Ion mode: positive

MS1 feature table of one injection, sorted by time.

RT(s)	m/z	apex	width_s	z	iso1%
752	256.903	8.1e0	12	-	-
753	139.988	5.8e1	27	-	-
754	834.437	8.1e0	4	-	-
754	143.038	6.1e0	4	-	-
755	149.023	5.2e1	5	-	-
755	143.961	3.8e1	6	-	-
755	195.988	6.1e0	5	-	-
755	113.017	2.2e1	26	-	-
755	101.514	9.1e0	5	-	-
756	301.123	3.4e1	5	-	-
756	113.967	3.1e1	6	-	-
756	101.073	1.5e1	5	-	-
756	115.968	2.9e1	11	-	-
757	182.966	3.5e1	4	-	-
757	128.952	1.6e1	7	-	-
758	158.002	2.3e1	8	-	-
758	102.014	7.1e0	3	-	-
759	125.966	1.0e1	8	-	-
759	137.967	1.1e1	4	-	-
759	101.014	7.1e0	3	-	-
760	140.991	2.4e1	3	-	-
760	183.954	6.2e0	4	-	-
761	184.982	4.9e1	19	-	-
761	115.970	2.6e1	5	-	-
761	154.968	2.3e1	4	-	-
761	138.979	1.5e1	8	-	-
762	140.958	1.2e1	6	-	-
763	138.970	8.2e0	5	-	-
763	101.073	1.5e1	4	-	-
763	142.990	9.1e0	5	-	-
764	158.005	2.6e1	8	-	-
764	145.954	1.8e1	5	-	-
764	101.519	7.1e0	6	-	-
764	144.974	7.1e0	5	-	-
765	130.014	1.2e1	6	-	-
765	244.874	7.1e0	4	-	-
765	128.952	1.6e1	7	-	-
766	817.422	7.1e0	4	-	-
766	101.012	9.1e0	12	-	-
767	143.964	3.7e1	4	-	-
767	100.014	1.7e1	13	-	-
767	101.077	1.7e1	16	-	-
768	115.970	2.7e1	4	1	11
768	340.335	3.7e1	15	-	-
768	101.509	8.1e0	4	-	-
770	141.962	2.9e1	4	-	-
770	165.988	1.7e1	9	-	-
770	124.961	8.1e0	2	-	-
770	117.962	1.3e1	4	-	-
771	114.014	7.4e0	4	-	-
771	178.990	7.1e0	5	-	-
771	138.985	1.5e1	4	-	-
772	158.964	3.3e1	19	-	-
772	186.954	2.7e1	5	-	-
772	130.014	1.0e1	3	-	-
773	128.952	1.6e1	4	-	-
773	153.954	6.1e0	8	-	-
773	184.980	4.4e1	4	-	-
773	223.981	1.6e1	4	-	-
774	138.974	8.1e0	3	-	-
774	113.970	2.8e1	8	-	-
774	101.508	7.1e0	3	-	-
774	167.984	6.7e0	7	-	-
775	340.341	4.4e1	28	-	-
775	117.959	1.2e1	5	-	-
775	302.968	8.1e0	4	-	-
775	385.259	8.1e0	4	-	-
776	531.228	3.4e1	8	-	-
776	491.241	2.6e1	8	-	-
776	531.234	3.8e1	5	-	-
777	509.250	4.3e1	5	-	-
777	565.163	2.1e1	5	1	29
777	137.966	1.0e1	5	-	-
777	112.966	7.1e0	4	-	-
778	184.984	5.5e1	5	-	-
778	243.875	2.5e1	4	-	-
778	113.963	2.0e1	4	-	-
778	153.958	8.1e0	6	-	-
780	140.997	3.2e1	7	-	-
781	113.017	3.0e1	42	-	-
781	102.035	7.1e0	3	-	-
782	182.964	3.1e1	11	-	-
782	165.984	1.7e1	6	-	-
782	341.347	1.2e1	3	-	-
783	115.968	3.1e1	13	-	-
783	285.903	8.1e0	3	-	-
783	256.896	8.1e0	4	-	-
783	146.978	8.1e0	3	-	-
783	140.954	7.1e0	4	-	-
784	113.970	2.4e1	5	-	-
784	100.958	8.1e0	3	-	-
784	154.968	2.1e1	3	-	-
785	138.975	1.1e1	5	-	-
786	145.955	2.0e1	7	-	-
786	114.009	7.1e0	5	-	-
786	130.967	8.1e0	5	-	-
787	101.510	9.1e0	5	-	-
787	130.008	8.1e0	5	-	-
788	156.988	1.2e1	5	-	-
788	102.130	8.1e0	5	-	-
